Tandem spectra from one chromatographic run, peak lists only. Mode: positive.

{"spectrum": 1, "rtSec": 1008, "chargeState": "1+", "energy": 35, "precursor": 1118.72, "peak_list": [[1101.37,100.00],[1010.03,47.63],[985.78,42.99],[1090.87,37.01],[1083.50,36.01],[993.79,34.99],[1101.78,27.81],[1013.21,27.61],[829.97,24.98],[1020.99,23.67],[1077.69,23.65],[773.15,22.09],[977.95,21.11],[1043.51,18.38]]}

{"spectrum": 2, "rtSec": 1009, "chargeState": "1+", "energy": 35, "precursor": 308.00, "peak_list": [[279.91,100.00],[243.91,88.92],[265.78,60.55],[201.90,30.30],[244.99,26.05],[244.83,25.32],[209.04,14.18],[280.99,13.10],[174.86,9.56],[266.77,8.62],[208.01,8.22],[179.94,5.49],[222.78,4.26],[245.88,4.10]]}

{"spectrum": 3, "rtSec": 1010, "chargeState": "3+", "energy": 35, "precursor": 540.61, "peak_list": [[736.34,100.00],[736.71,87.70],[737.27,38.72],[491.09,17.98],[491.46,17.36],[509.82,13.99],[525.48,10.99],[509.40,8.82],[525.81,7.40],[679.73,6.98],[526.09,6.70],[497.71,5.93],[626.30,4.44],[582.55,4.24]]}

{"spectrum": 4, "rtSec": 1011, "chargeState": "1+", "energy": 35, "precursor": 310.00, "peak_list": [[281.90,100.00],[267.81,62.06],[245.94,59.08],[243.95,34.25],[244.95,24.95],[203.84,22.36],[246.90,18.01],[201.88,16.82],[282.95,15.65],[281.00,13.61],[209.04,10.22],[266.78,8.42],[176.84,8.19],[210.06,6.96]]}

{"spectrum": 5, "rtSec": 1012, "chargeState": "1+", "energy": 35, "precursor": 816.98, "peak_list": [[439.84,100.00],[441.82,44.24],[437.94,38.13],[345.83,19.45],[440.82,13.92],[533.85,13.56],[347.79,9.64],[438.89,7.32],[343.94,6.69],[532.03,6.60],[531.84,5.45],[459.63,5.17],[244.00,5.08],[459.27,4.87]]}

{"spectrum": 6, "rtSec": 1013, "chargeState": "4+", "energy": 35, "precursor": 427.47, "peak_list": [[487.60,100.00],[487.85,73.88],[540.61,45.02],[493.92,39.75],[532.04,39.04],[229.09,33.69],[493.50,28.86],[502.91,28.05],[488.24,26.83],[526.17,25.61],[503.09,21.70],[406.38,21.63],[540.90,19.34],[503.30,19.18]]}

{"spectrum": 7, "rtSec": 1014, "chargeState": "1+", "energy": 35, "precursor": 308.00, "peak_list": [[243.92,100.00],[279.91,74.90],[265.86,69.38],[201.86,32.62],[245.00,26.00],[174.86,12.16],[209.00,11.05],[207.96,8.98],[280.94,7.27],[266.82,7.15],[179.97,4.54],[237.76,2.94],[222.90,2.67],[202.85,2.52]]}

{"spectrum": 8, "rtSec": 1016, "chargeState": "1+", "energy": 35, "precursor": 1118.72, "peak_list": [[1101.09,100.00],[1101.36,86.08],[1006.94,24.93],[947.03,24.52],[1043.51,23.63],[1072.21,22.97],[896.45,21.14],[1099.94,18.37],[1107.60,17.38],[1106.33,17.04],[1010.55,15.80],[1089.85,15.77],[905.51,15.55],[1013.69,15.16]]}

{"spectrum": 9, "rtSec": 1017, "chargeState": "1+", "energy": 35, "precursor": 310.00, "peak_list": [[281.93,100.00],[245.92,74.76],[267.83,64.79],[243.95,33.54],[203.83,20.87],[244.96,19.19],[201.90,18.31],[246.91,14.60],[282.87,11.73],[281.01,11.24],[208.99,10.96],[176.91,8.75],[208.00,8.62],[266.82,6.56]]}

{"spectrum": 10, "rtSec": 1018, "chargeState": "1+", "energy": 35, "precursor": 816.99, "peak_list": [[439.83,100.00],[441.91,43.16],[437.85,39.36],[345.92,17.61],[533.88,14.78],[440.83,14.29],[438.79,9.26],[343.85,9.06],[347.87,8.67],[241.92,8.15],[531.92,7.37],[443.87,6.32],[457.40,5.84],[243.98,5.78]]}

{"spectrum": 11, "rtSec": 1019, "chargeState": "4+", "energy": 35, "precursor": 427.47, "peak_list": [[487.46,100.00],[487.82,96.83],[531.95,65.77],[493.82,50.88],[493.60,48.66],[229.04,42.24],[540.46,39.50],[405.97,38.67],[540.88,36.74],[502.86,33.52],[488.24,31.69],[532.22,31.52],[526.18,26.12],[532.50,25.71]]}

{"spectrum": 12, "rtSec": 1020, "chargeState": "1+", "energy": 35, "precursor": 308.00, "peak_list": [[279.92,100.00],[243.96,96.19],[265.84,63.77],[201.91,37.82],[245.03,31.67],[174.87,14.07],[280.90,10.56],[208.01,9.83],[266.87,8.53],[208.96,7.68],[237.87,4.86],[215.93,4.10],[179.99,3.78],[202.87,3.63]]}

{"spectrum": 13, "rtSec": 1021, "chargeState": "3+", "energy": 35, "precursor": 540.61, "peak_list": [[736.35,100.00],[736.72,75.20],[737.23,29.74],[491.16,19.81],[491.45,15.27],[509.88,9.35],[509.41,8.58],[497.69,7.43],[737.81,6.94],[525.52,6.30],[679.72,5.61],[491.72,4.75],[491.89,3.78],[680.16,3.34]]}

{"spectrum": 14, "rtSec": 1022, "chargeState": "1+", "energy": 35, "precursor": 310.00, "peak_list": [[281.93,100.00],[267.83,68.99],[245.96,60.74],[243.91,36.33],[203.89,21.12],[244.95,19.84],[246.96,17.85],[281.02,13.04],[209.00,12.49],[282.97,12.05],[201.82,10.83],[176.95,10.72],[266.85,8.25],[268.80,6.57]]}

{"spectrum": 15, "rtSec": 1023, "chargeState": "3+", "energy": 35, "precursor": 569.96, "peak_list": [[731.27,100.00],[541.28,86.28],[730.88,82.71],[541.78,45.48],[229.07,40.23],[731.91,34.72],[740.32,28.59],[739.75,28.47],[672.24,25.81],[462.70,23.21],[502.89,22.74],[532.22,20.09],[532.51,19.10],[672.79,17.61]]}

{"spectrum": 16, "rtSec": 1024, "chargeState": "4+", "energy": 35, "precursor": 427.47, "peak_list": [[487.55,100.00],[487.92,96.14],[493.50,68.75],[229.05,54.69],[493.88,54.20],[531.91,44.70],[405.64,36.79],[405.94,33.01],[526.03,31.76],[532.54,29.76],[532.21,27.44],[503.33,26.83],[540.85,26.44],[540.63,24.38]]}

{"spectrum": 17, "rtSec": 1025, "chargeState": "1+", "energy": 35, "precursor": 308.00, "peak_list": [[243.92,100.00],[279.94,96.83],[265.81,66.46],[201.87,36.84],[244.96,29.00],[280.95,17.70],[174.95,14.21],[208.03,12.13],[209.01,11.55],[266.83,7.92],[202.88,6.44],[261.05,4.54],[179.94,4.33],[222.95,3.53]]}

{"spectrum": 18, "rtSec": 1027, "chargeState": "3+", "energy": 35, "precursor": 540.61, "peak_list": [[736.33,100.00],[736.72,78.17],[737.23,32.98],[491.17,25.73],[491.55,13.23],[509.53,11.82],[737.68,7.38],[525.38,7.14],[525.81,7.11],[510.15,5.85],[680.23,5.28],[679.86,5.05],[497.65,4.94],[582.56,3.72]]}

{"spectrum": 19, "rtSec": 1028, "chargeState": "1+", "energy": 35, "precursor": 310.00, "peak_list": [[281.91,100.00],[245.96,71.83],[267.83,65.62],[243.97,30.27],[203.93,21.85],[246.92,20.65],[244.96,20.06],[201.88,16.58],[280.86,14.37],[282.87,12.65],[208.96,7.77],[176.81,7.75],[268.86,7.50],[266.88,6.84]]}

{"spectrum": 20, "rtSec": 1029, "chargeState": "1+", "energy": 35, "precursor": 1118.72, "peak_list": [[1101.20,100.00],[1101.54,73.49],[854.85,47.90],[1029.33,36.84],[854.03,36.62],[855.39,32.89],[987.34,31.93],[861.40,27.22],[985.67,26.54],[1078.87,25.37],[804.73,24.85],[1017.73,21.83],[1051.95,19.26],[986.33,18.36]]}

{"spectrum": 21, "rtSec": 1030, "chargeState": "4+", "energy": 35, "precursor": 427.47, "peak_list": [[487.59,100.00],[487.93,95.46],[493.57,56.35],[405.74,40.55],[493.96,38.45],[532.15,37.28],[229.08,35.23],[540.80,31.25],[531.78,24.90],[462.76,24.85],[503.30,23.65],[502.90,23.32],[525.96,21.11],[526.25,19.29]]}

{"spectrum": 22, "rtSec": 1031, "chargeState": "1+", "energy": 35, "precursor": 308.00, "peak_list": [[243.91,100.00],[279.92,99.41],[265.78,66.55],[201.86,34.01],[244.92,26.90],[174.95,12.79],[209.00,12.66],[280.92,12.49],[207.97,12.41],[266.78,7.56],[180.04,3.91],[222.77,3.66],[237.82,3.47],[202.80,2.42]]}

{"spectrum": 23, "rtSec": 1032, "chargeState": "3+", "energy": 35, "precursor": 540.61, "peak_list": [[736.32,100.00],[736.72,66.26],[737.25,27.39],[491.16,13.35],[737.71,10.46],[509.76,8.78],[491.67,7.56],[525.50,6.88],[509.45,6.58],[510.12,6.50],[679.79,4.93],[497.63,4.38],[582.64,3.12],[498.17,2.67]]}

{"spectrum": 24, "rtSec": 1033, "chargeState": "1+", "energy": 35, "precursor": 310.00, "peak_list": [[281.89,100.00],[245.98,67.19],[267.84,61.62],[243.96,31.20],[203.91,20.01],[245.00,19.27],[246.86,15.44],[201.90,15.23],[280.89,11.24],[282.88,10.21],[209.05,9.77],[268.87,8.25],[176.91,7.72],[174.87,7.29]]}

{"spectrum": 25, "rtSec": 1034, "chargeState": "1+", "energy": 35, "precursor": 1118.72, "peak_list": [[1101.28,100.00],[1101.55,75.10],[1100.91,40.80],[1100.32,30.88],[1071.68,30.64],[854.88,29.71],[920.21,26.86],[1082.00,24.33],[1051.52,22.71],[1050.05,22.28],[898.77,22.01],[919.49,18.97],[666.22,16.91],[1071.04,15.80]]}

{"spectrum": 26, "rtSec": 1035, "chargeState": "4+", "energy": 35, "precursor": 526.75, "peak_list": [[613.98,100.00],[613.54,90.19],[657.98,68.02],[569.80,39.55],[657.46,37.52],[569.52,34.79],[460.81,31.96],[460.50,31.30],[493.95,25.07],[493.37,24.67],[614.57,22.81],[493.63,22.55],[640.36,17.26],[625.87,14.71]]}

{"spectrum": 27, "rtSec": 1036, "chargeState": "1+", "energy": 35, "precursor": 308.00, "peak_list": [[279.83,100.00],[243.99,83.50],[265.87,73.68],[201.91,35.28],[245.06,31.79],[208.99,12.78],[280.86,10.90],[174.86,10.78],[207.93,7.37],[266.87,6.46],[180.09,3.99],[179.92,3.70],[203.00,3.41],[290.89,3.13]]}

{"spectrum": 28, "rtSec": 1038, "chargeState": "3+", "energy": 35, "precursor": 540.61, "peak_list": [[736.29,100.00],[736.66,74.32],[737.26,28.10],[491.21,19.92],[509.43,10.11],[509.81,9.58],[525.51,9.57],[509.64,9.47],[737.83,7.78],[497.59,6.24],[626.30,4.65],[510.20,4.17],[498.20,4.12],[482.03,3.96]]}

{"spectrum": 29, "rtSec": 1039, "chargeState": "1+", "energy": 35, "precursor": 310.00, "peak_list": [[281.90,100.00],[245.99,73.73],[267.83,70.07],[244.01,29.64],[246.95,20.57],[203.91,20.14],[245.00,16.63],[201.92,14.25],[282.92,12.30],[176.83,10.64],[266.86,9.99],[281.11,9.14],[208.97,9.09],[280.85,8.75]]}

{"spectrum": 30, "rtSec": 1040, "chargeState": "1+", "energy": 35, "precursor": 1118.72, "peak_list": [[1101.46,100.00],[1101.14,42.33],[933.96,31.98],[1100.92,25.12],[1099.23,23.21],[920.86,21.95],[1061.42,20.61],[919.94,20.13],[829.05,17.70],[1044.59,15.97],[1099.86,15.39],[1095.65,14.77],[1008.03,14.28],[1079.48,13.62]]}

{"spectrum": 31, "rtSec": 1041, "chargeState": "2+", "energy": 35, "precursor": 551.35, "peak_list": [[778.22,100.00],[324.15,79.20],[690.29,76.03],[676.31,61.43],[779.32,52.20],[631.74,40.45],[533.12,40.31],[500.37,39.60],[779.06,35.52],[494.90,35.35],[621.66,31.86],[541.59,31.76],[575.04,31.69],[701.30,31.57]]}

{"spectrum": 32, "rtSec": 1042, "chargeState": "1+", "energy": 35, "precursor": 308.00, "peak_list": [[279.92,100.00],[243.92,92.92],[265.82,69.68],[201.86,39.60],[244.90,28.56],[208.97,12.43],[174.90,11.17],[280.96,10.54],[207.97,9.48],[266.83,6.62],[222.86,3.85],[179.85,3.67],[215.94,3.50],[281.98,3.23]]}

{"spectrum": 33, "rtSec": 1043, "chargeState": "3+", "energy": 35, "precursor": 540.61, "peak_list": [[736.40,100.00],[736.75,71.53],[737.20,23.32],[491.18,12.59],[525.42,10.18],[509.49,8.71],[491.56,8.61],[509.87,7.51],[680.22,7.23],[737.80,5.65],[497.67,3.73],[679.77,3.47],[526.26,3.22],[481.80,3.20]]}

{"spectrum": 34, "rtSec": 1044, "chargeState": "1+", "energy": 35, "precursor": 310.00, "peak_list": [[281.92,100.00],[245.98,63.62],[267.83,63.43],[243.95,28.54],[203.91,26.15],[244.99,21.91],[280.97,16.06],[246.99,15.08],[282.91,14.22],[201.90,12.90],[208.88,10.22],[176.91,9.08],[266.85,7.20],[268.74,5.55]]}

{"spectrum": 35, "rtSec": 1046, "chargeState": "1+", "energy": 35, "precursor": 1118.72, "peak_list": [[1101.26,100.00],[1101.55,72.36],[1099.48,37.89],[919.85,36.01],[1073.94,27.20],[1038.61,25.42],[920.57,24.98],[1030.60,23.54],[922.06,21.59],[940.85,19.32],[1002.64,17.50],[817.89,16.33],[1072.26,15.70],[1085.15,15.25]]}

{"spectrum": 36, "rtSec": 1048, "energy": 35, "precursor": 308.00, "peak_list": [[279.96,100.00],[243.99,89.99],[265.89,63.48],[201.90,29.98],[244.99,23.78],[208.94,13.89],[174.95,11.53],[280.97,11.18],[207.97,9.86],[266.91,6.90],[237.85,5.41],[222.93,4.87],[216.07,3.79],[180.01,3.70]]}

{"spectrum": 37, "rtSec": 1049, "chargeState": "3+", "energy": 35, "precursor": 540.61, "peak_list": [[736.35,100.00],[736.71,71.00],[737.24,25.44],[491.23,13.09],[491.45,10.76],[509.46,10.03],[509.86,9.95],[525.45,8.39],[737.77,7.76],[525.81,4.63],[491.86,4.47],[680.12,4.26],[679.71,4.09],[497.65,3.83]]}

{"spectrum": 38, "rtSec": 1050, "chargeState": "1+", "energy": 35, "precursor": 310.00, "peak_list": [[281.91,100.00],[246.00,73.44],[267.87,66.41],[243.94,29.81],[203.90,20.07],[245.01,19.96],[246.96,18.97],[280.96,18.12],[201.90,17.11],[282.92,12.10],[208.97,11.80],[176.93,11.41],[209.95,11.30],[268.91,8.75]]}

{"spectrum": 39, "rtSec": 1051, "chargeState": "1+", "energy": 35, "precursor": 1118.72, "peak_list": [[1101.30,100.00],[1013.94,51.03],[1101.62,47.36],[1071.21,34.35],[959.70,29.88],[1092.95,27.29],[932.58,27.22],[608.97,24.15],[364.45,23.97],[1097.58,23.44],[1089.64,20.53],[914.50,20.45],[1070.67,19.68],[1038.75,19.49]]}

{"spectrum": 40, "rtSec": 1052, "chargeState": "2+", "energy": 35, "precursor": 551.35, "peak_list": [[778.23,100.00],[690.27,67.87],[324.05,57.47],[779.23,34.99],[631.81,32.98],[533.13,32.08],[988.36,32.01],[575.11,31.81],[989.56,22.09],[504.70,20.24],[701.22,18.96],[494.80,18.46],[494.46,18.16],[676.19,17.60]]}

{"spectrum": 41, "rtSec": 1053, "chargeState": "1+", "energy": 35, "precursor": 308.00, "peak_list": [[244.00,100.00],[279.91,82.86],[265.90,73.39],[201.91,36.35],[245.00,30.27],[280.87,15.78],[208.95,11.55],[174.89,10.35],[266.99,6.35],[266.82,6.31],[207.89,5.86],[281.92,5.30],[245.99,5.21],[179.87,4.67]]}

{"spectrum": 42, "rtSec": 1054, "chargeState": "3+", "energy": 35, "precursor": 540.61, "peak_list": [[736.36,100.00],[736.71,73.73],[737.28,37.04],[491.32,17.61],[509.46,11.02],[509.86,10.64],[525.49,8.86],[491.87,8.72],[509.64,8.50],[525.86,8.17],[510.07,7.53],[497.73,5.63],[626.10,4.66],[583.22,4.31]]}

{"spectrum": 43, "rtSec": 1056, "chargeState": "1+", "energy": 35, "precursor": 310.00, "peak_list": [[281.83,100.00],[267.90,75.00],[246.01,74.27],[243.95,32.86],[203.91,30.96],[245.01,22.60],[247.01,19.46],[280.90,18.92],[201.86,13.64],[282.91,11.50],[208.98,10.37],[266.83,9.01],[268.92,8.44],[176.89,8.27]]}

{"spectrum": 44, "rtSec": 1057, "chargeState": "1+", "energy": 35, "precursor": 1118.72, "peak_list": [[1101.37,100.00],[908.33,34.57],[987.04,27.73],[956.15,26.25],[957.18,23.99],[1000.78,22.14],[508.81,19.07],[1051.73,17.25],[794.79,17.21],[906.76,16.67],[829.19,15.50],[735.14,15.05],[985.82,15.01],[915.30,14.84]]}

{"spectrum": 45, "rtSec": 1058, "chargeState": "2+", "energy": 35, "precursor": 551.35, "peak_list": [[778.35,100.00],[778.16,97.56],[324.10,75.49],[779.28,44.78],[690.21,38.01],[988.29,32.64],[732.81,30.79],[621.71,28.66],[676.32,27.44],[701.16,26.64],[631.87,24.44],[681.77,21.36],[487.96,20.75],[495.01,20.46]]}

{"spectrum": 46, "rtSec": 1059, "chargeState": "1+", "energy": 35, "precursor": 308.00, "peak_list": [[279.96,100.00],[243.90,82.23],[265.79,56.59],[201.82,27.44],[244.96,26.61],[174.95,12.61],[208.98,11.04],[280.99,10.67],[266.85,9.33],[208.04,8.82],[202.87,3.62],[246.02,3.45],[180.01,2.97],[237.88,2.70]]}

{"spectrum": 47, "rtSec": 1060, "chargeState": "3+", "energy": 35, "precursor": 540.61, "peak_list": [[736.32,100.00],[736.76,73.83],[737.26,32.15],[509.69,13.87],[491.48,13.49],[525.45,13.13],[509.46,11.70],[491.12,10.61],[497.64,8.12],[525.77,7.56],[679.68,7.33],[680.24,6.10],[737.72,5.91],[498.19,5.07]]}

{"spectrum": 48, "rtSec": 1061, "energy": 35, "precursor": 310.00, "peak_list": [[281.92,100.00],[267.78,59.33],[245.95,56.20],[243.95,31.20],[244.93,18.77],[203.87,17.70],[246.88,16.43],[280.89,13.40],[282.92,12.56],[201.77,11.60],[176.95,11.28],[208.97,10.34],[268.86,9.90],[201.99,8.64]]}

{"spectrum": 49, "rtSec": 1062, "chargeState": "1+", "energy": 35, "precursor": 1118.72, "peak_list": [[1101.53,100.00],[1101.38,93.21],[1101.05,62.74],[1096.49,31.32],[648.99,24.07],[907.28,22.77],[1100.66,22.77],[934.64,21.90],[855.67,19.84],[1004.64,19.62],[1010.30,18.91],[1083.04,18.40],[906.00,18.09],[1003.86,17.81]]}

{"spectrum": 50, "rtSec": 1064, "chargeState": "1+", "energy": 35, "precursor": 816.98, "peak_list": [[439.87,100.00],[442.00,45.07],[441.80,41.60],[437.85,36.89],[345.86,16.21],[533.91,12.89],[347.85,11.32],[440.95,10.65],[343.79,9.96],[443.86,6.45],[242.00,6.41],[786.92,6.40],[620.92,6.29],[438.86,6.27]]}

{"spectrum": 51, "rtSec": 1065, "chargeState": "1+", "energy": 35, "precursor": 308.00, "peak_list": [[243.90,100.00],[279.91,90.23],[265.87,70.70],[201.85,31.32],[244.94,22.36],[280.94,15.92],[174.91,12.76],[208.95,12.45],[208.02,10.94],[266.74,5.84],[266.98,4.56],[245.92,4.20],[179.86,3.83],[246.14,3.71]]}

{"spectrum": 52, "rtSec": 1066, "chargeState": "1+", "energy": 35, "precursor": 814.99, "peak_list": [[439.86,100.00],[437.90,84.08],[441.80,22.67],[438.87,21.75],[343.82,20.07],[345.81,17.44],[531.76,15.94],[533.96,12.45],[440.81,9.83],[241.96,8.89],[531.99,8.62],[455.22,7.09],[457.72,7.03],[346.85,6.84]]}

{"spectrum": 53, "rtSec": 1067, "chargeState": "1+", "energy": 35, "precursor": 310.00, "peak_list": [[281.90,100.00],[245.93,58.40],[267.83,57.96],[243.93,29.15],[203.86,18.93],[244.93,18.07],[246.91,15.65],[280.91,14.38],[201.90,12.43],[282.92,12.07],[266.82,8.39],[209.03,7.96],[268.83,7.60],[210.01,7.37]]}

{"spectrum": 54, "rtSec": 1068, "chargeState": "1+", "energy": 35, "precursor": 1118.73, "peak_list": [[1101.36,100.00],[1061.67,25.27],[1082.82,19.84],[996.97,19.70],[1059.18,18.14],[838.03,15.34],[932.04,13.60],[704.94,12.81],[903.94,11.93],[1099.94,11.90],[1099.03,11.52],[1099.48,11.20],[1073.95,9.83],[1104.96,9.08]]}

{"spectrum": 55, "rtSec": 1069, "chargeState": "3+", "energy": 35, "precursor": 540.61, "peak_list": [[736.22,100.00],[736.81,75.73],[737.25,33.57],[621.50,22.18],[621.27,15.44],[491.16,14.48],[518.00,13.02],[509.67,11.22],[509.43,9.61],[497.76,8.71],[509.94,8.39],[737.81,7.27],[525.82,7.12],[680.30,7.12]]}

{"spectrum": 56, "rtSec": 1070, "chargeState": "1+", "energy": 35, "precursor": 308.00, "peak_list": [[279.92,100.00],[243.95,92.48],[265.87,76.86],[201.86,33.64],[244.92,29.44],[208.95,15.15],[280.89,11.57],[174.90,11.40],[266.81,8.36],[208.00,7.37],[207.75,4.85],[237.87,4.82],[202.86,3.98],[210.00,3.79]]}

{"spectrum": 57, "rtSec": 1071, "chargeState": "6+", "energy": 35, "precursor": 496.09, "peak_list": [[539.24,100.00],[542.75,89.31],[572.32,75.00],[570.86,71.78],[572.10,67.04],[572.53,66.50],[570.53,61.52],[574.40,51.66],[565.29,51.46],[546.31,47.83],[487.19,47.24],[557.24,45.26],[487.35,44.51],[565.57,41.06]]}

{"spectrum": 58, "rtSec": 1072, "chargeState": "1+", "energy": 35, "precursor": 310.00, "peak_list": [[281.90,100.00],[245.96,69.82],[267.86,66.99],[243.97,35.18],[203.87,28.12],[244.99,19.65],[246.87,17.50],[201.94,14.81],[282.91,12.66],[280.91,12.22],[209.03,9.17],[266.85,8.76],[268.83,8.50],[208.00,7.94]]}

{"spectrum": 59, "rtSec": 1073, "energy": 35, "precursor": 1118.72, "peak_list": [[1101.21,100.00],[1101.63,42.75],[1036.41,34.96],[1061.30,32.10],[943.21,27.39],[1086.58,26.17],[903.03,21.46],[1100.45,21.08],[1067.77,20.20],[1100.13,19.97],[986.03,19.59],[1047.45,18.82],[1058.18,17.91],[872.91,17.70]]}

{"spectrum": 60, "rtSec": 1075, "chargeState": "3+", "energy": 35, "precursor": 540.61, "peak_list": [[736.35,100.00],[736.71,67.38],[621.56,37.65],[737.27,31.15],[491.15,18.52],[621.90,17.08],[518.13,13.49],[509.50,11.64],[509.76,11.01],[518.44,10.89],[517.91,10.79],[491.52,10.69],[595.31,8.51],[737.76,7.21]]}

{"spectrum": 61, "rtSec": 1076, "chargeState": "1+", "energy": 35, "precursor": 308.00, "peak_list": [[279.93,100.00],[243.94,88.33],[265.83,71.34],[201.86,34.08],[245.00,25.95],[280.98,14.10],[209.00,12.85],[174.92,12.42],[208.03,10.41],[266.83,8.11],[179.96,4.55],[237.91,4.12],[215.96,3.19],[202.91,2.89]]}

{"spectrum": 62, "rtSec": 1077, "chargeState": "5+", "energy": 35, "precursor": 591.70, "peak_list": [[678.12,100.00],[574.24,81.98],[682.64,55.18],[553.42,50.29],[678.58,44.38],[737.52,44.34],[549.26,41.19],[737.29,38.40],[553.75,37.79],[578.88,35.18],[574.75,33.76],[579.46,33.08],[229.03,31.57],[548.81,31.01]]}

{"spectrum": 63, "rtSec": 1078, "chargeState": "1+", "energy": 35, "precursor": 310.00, "peak_list": [[281.92,100.00],[246.00,56.93],[267.90,51.03],[243.92,26.81],[203.92,18.36],[244.99,17.38],[247.00,15.82],[280.99,11.61],[268.92,11.55],[201.94,11.12],[282.90,9.86],[208.93,7.97],[176.87,7.42],[174.91,5.90]]}

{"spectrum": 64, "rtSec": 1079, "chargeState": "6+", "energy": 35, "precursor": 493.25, "peak_list": [[542.54,100.00],[542.72,99.56],[569.01,83.98],[569.30,83.11],[539.13,81.15],[567.42,73.78],[542.95,68.55],[553.51,66.26],[553.77,61.08],[543.17,60.01],[570.96,54.10],[562.74,53.52],[484.49,53.08],[546.15,50.29]]}

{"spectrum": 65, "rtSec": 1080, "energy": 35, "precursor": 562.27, "peak_list": [[540.07,100.00],[518.01,92.63],[474.79,80.08],[474.44,73.39],[474.15,60.40],[475.31,44.26],[540.54,28.93],[531.22,21.23],[543.92,20.08],[518.85,19.91],[533.23,19.42],[543.77,19.24],[544.92,16.97],[512.00,16.85]]}

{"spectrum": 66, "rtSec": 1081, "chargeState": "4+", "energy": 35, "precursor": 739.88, "peak_list": [[903.85,100.00],[904.21,62.11],[909.64,36.69],[903.33,36.65],[685.90,36.28],[897.95,34.03],[864.00,31.84],[462.72,28.22],[1016.34,25.34],[686.21,25.27],[678.03,23.05],[1015.93,21.84],[686.77,19.17],[854.33,18.40]]}

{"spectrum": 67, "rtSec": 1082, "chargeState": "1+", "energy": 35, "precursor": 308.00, "peak_list": [[244.00,100.00],[279.91,89.01],[265.90,70.51],[201.91,39.16],[244.99,28.44],[280.93,13.70],[174.83,11.86],[209.04,11.65],[207.95,9.05],[266.87,6.93],[179.97,5.75],[237.90,5.33],[215.95,5.21],[288.82,3.30]]}

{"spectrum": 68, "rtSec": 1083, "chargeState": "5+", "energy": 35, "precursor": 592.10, "peak_list": [[574.26,100.00],[673.57,55.08],[682.64,52.88],[673.95,52.34],[677.84,52.20],[678.21,47.51],[549.10,46.17],[553.40,44.78],[581.20,40.62],[737.42,36.99],[685.58,36.04],[737.65,35.16],[578.82,33.62],[678.54,33.18]]}

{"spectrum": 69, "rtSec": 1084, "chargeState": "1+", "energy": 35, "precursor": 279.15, "peak_list": [[261.96,100.00],[263.00,11.71],[179.96,7.33],[162.89,4.77],[230.55,2.10],[142.01,1.81],[144.90,1.50]]}

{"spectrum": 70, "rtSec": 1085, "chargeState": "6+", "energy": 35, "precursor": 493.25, "peak_list": [[567.60,100.00],[569.05,96.68],[571.27,85.21],[562.27,82.57],[542.80,77.15],[570.98,77.00],[542.52,75.88],[539.16,75.00],[484.56,66.21],[546.45,57.57],[482.21,55.13],[553.40,52.83],[569.55,52.05],[562.58,50.63]]}

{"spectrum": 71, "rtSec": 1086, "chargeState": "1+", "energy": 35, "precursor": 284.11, "peak_list": [[184.95,100.00],[233.44,51.56],[239.70,50.44],[233.05,41.53],[234.12,38.28],[239.90,35.57],[241.86,28.42],[233.79,23.29],[262.95,18.95],[266.03,18.41],[266.87,17.71],[269.12,16.37],[184.05,15.32],[185.85,15.12]]}

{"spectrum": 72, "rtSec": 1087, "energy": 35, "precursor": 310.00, "peak_list": [[281.91,100.00],[246.00,71.53],[267.90,58.54],[244.01,25.73],[245.01,22.60],[203.91,20.69],[246.96,18.81],[201.90,15.01],[280.92,13.92],[282.90,13.17],[208.95,10.46],[176.82,7.35],[207.91,6.88],[266.94,6.81]]}

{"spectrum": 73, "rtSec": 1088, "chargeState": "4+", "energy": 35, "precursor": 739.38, "peak_list": [[903.68,100.00],[903.37,63.04],[904.15,62.65],[897.95,42.53],[685.81,39.14],[462.67,31.35],[864.27,30.52],[864.03,29.25],[904.70,27.59],[677.98,26.56],[678.31,22.60],[853.93,22.49],[463.19,19.42],[685.47,19.30]]}

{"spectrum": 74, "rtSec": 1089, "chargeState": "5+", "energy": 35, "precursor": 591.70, "peak_list": [[678.08,100.00],[574.19,75.20],[578.64,56.15],[673.67,47.71],[574.68,41.19],[673.43,35.64],[553.59,34.42],[678.54,33.54],[737.28,30.08],[682.30,29.47],[553.20,28.47],[737.76,26.95],[682.70,26.66],[737.48,25.73]]}

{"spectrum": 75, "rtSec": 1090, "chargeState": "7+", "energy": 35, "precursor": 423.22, "peak_list": [[476.12,100.00],[452.36,67.29],[474.46,54.39],[468.78,45.00],[412.13,39.92],[414.14,38.06],[449.50,34.59],[473.11,33.57],[471.59,33.13],[413.95,28.81],[463.29,20.78],[471.77,19.47],[473.39,18.87],[452.81,18.58]]}

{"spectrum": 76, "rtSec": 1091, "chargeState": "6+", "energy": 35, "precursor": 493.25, "peak_list": [[539.23,100.00],[568.95,80.27],[542.68,79.98],[567.63,78.12],[569.49,73.49],[543.05,68.46],[569.23,66.36],[562.20,63.43],[570.84,62.16],[546.22,55.42],[565.72,54.30],[484.73,47.80],[567.37,47.61],[567.23,41.67]]}

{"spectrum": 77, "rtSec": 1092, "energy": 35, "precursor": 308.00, "peak_list": [[243.92,100.00],[279.93,97.02],[265.82,66.94],[201.84,33.98],[244.99,24.17],[208.99,12.93],[280.95,12.88],[207.96,10.95],[174.90,10.32],[266.82,8.29],[237.98,5.28],[179.88,4.28],[288.95,3.36],[245.96,3.27]]}

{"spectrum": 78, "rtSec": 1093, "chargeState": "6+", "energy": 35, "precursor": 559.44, "peak_list": [[618.35,100.00],[644.75,60.01],[515.42,37.26],[537.30,32.89],[591.88,31.25],[537.68,26.76],[614.78,23.78],[537.93,22.39],[592.26,17.61],[645.39,16.76],[614.59,16.25],[641.08,14.82],[534.58,13.72],[588.10,12.40]]}

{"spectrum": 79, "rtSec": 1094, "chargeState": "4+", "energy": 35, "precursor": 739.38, "peak_list": [[903.74,100.00],[904.15,71.92],[897.92,37.70],[685.84,29.98],[462.68,27.37],[864.15,24.99],[909.91,24.21],[677.96,20.96],[863.68,20.23],[706.79,19.24],[1015.95,17.88],[686.23,17.87],[1016.33,17.75],[904.62,17.44]]}

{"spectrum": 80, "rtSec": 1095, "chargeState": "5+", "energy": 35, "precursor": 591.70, "peak_list": [[574.44,100.00],[678.23,96.73],[673.88,95.12],[678.01,85.79],[574.06,80.76],[677.76,73.54],[673.59,60.64],[737.62,53.96],[682.77,52.64],[678.58,50.59],[578.92,42.29],[682.34,38.96],[686.10,38.94],[644.14,37.16]]}

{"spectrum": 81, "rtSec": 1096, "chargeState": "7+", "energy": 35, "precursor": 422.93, "peak_list": [[476.06,100.00],[474.39,95.17],[473.05,86.52],[412.18,81.20],[468.61,77.20],[476.40,73.58],[452.47,66.16],[468.93,62.84],[449.48,59.62],[412.35,58.20],[471.46,52.93],[455.21,38.21],[471.72,37.94],[474.83,37.11]]}

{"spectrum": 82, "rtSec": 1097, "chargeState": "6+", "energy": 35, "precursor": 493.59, "peak_list": [[542.67,100.00],[562.18,75.34],[539.19,68.99],[567.26,65.19],[565.76,63.87],[569.19,63.72],[565.48,58.59],[484.70,56.40],[538.88,55.62],[571.21,54.54],[567.50,54.15],[546.21,53.86],[546.50,51.27],[553.19,50.93]]}

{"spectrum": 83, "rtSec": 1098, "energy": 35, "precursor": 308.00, "peak_list": [[279.93,100.00],[243.92,87.06],[265.82,60.69],[201.86,35.64],[245.01,23.52],[208.97,13.77],[174.92,11.66],[281.00,10.35],[266.86,9.17],[207.94,8.32],[179.97,4.85],[246.10,4.41],[237.91,2.97],[202.79,2.96]]}

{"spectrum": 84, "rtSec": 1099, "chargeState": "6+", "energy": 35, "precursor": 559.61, "peak_list": [[618.15,100.00],[618.39,90.33],[618.67,55.22],[591.93,48.32],[644.65,46.63],[515.53,43.99],[645.04,40.72],[515.25,37.28],[591.65,36.21],[537.59,35.50],[537.27,31.76],[534.43,31.67],[645.29,27.86],[614.96,27.37]]}

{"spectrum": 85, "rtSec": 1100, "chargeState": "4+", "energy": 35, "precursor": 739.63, "peak_list": [[903.62,100.00],[903.94,89.21],[904.25,68.65],[909.56,34.03],[685.97,33.01],[897.62,29.98],[707.04,27.20],[462.72,27.08],[853.87,24.01],[904.78,23.96],[864.14,23.94],[686.27,23.34],[677.66,23.25],[898.01,22.34]]}

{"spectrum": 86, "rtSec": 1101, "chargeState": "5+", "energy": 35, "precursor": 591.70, "peak_list": [[678.21,100.00],[574.15,89.89],[677.88,84.18],[678.58,71.92],[574.52,65.19],[677.64,61.18],[682.42,52.44],[581.29,45.43],[673.85,45.41],[549.10,44.97],[553.47,41.21],[737.65,39.87],[673.40,38.84],[737.26,36.62]]}

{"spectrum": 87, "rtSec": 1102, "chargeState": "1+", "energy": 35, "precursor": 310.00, "peak_list": [[281.95,100.00],[245.92,69.97],[267.82,48.02],[148.87,26.15],[243.86,23.13],[203.85,19.20],[184.91,17.63],[246.95,15.53],[244.90,14.15],[282.92,11.58],[280.97,11.43],[201.83,11.05],[176.84,9.04],[266.90,8.43]]}

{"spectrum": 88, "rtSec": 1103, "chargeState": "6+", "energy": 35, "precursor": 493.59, "peak_list": [[542.75,100.00],[569.30,90.62],[539.31,69.58],[546.17,64.36],[539.07,60.69],[538.80,58.06],[567.36,57.96],[562.17,57.08],[542.47,55.52],[565.58,50.24],[484.60,50.20],[578.55,48.34],[229.01,41.55],[571.21,40.26]]}

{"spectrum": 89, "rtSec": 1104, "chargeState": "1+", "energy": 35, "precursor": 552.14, "peak_list": [[333.90,100.00],[423.00,73.54],[334.90,14.84],[424.04,10.72],[534.00,9.76],[305.95,8.41],[421.30,4.85],[230.99,4.80],[324.13,4.17],[422.33,3.85],[535.02,3.81],[316.94,3.36],[456.91,2.47],[421.95,2.23]]}

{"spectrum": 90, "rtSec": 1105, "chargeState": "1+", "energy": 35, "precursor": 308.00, "peak_list": [[279.93,100.00],[243.93,80.76],[265.89,60.79],[201.90,29.88],[244.99,23.40],[280.90,12.96],[207.97,11.00],[208.89,10.44],[209.08,9.85],[174.95,8.55],[266.81,5.50],[179.97,4.69],[202.91,3.50],[215.99,3.15]]}

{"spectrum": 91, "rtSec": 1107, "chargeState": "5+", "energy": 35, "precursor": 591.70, "peak_list": [[574.04,100.00],[677.94,92.92],[574.35,80.08],[574.67,77.00],[737.75,58.74],[553.16,55.32],[678.32,47.19],[682.51,46.85],[678.57,46.07],[673.88,44.41],[666.77,43.29],[685.87,42.38],[553.63,39.14],[229.00,36.84]]}

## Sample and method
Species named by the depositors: Lotus japonicus
Acquired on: LTQ-FT (Thermo Fisher Scientific)
Sample: organism: Lotus japonicus; tissue: leaf; ecotype: B-129
Study: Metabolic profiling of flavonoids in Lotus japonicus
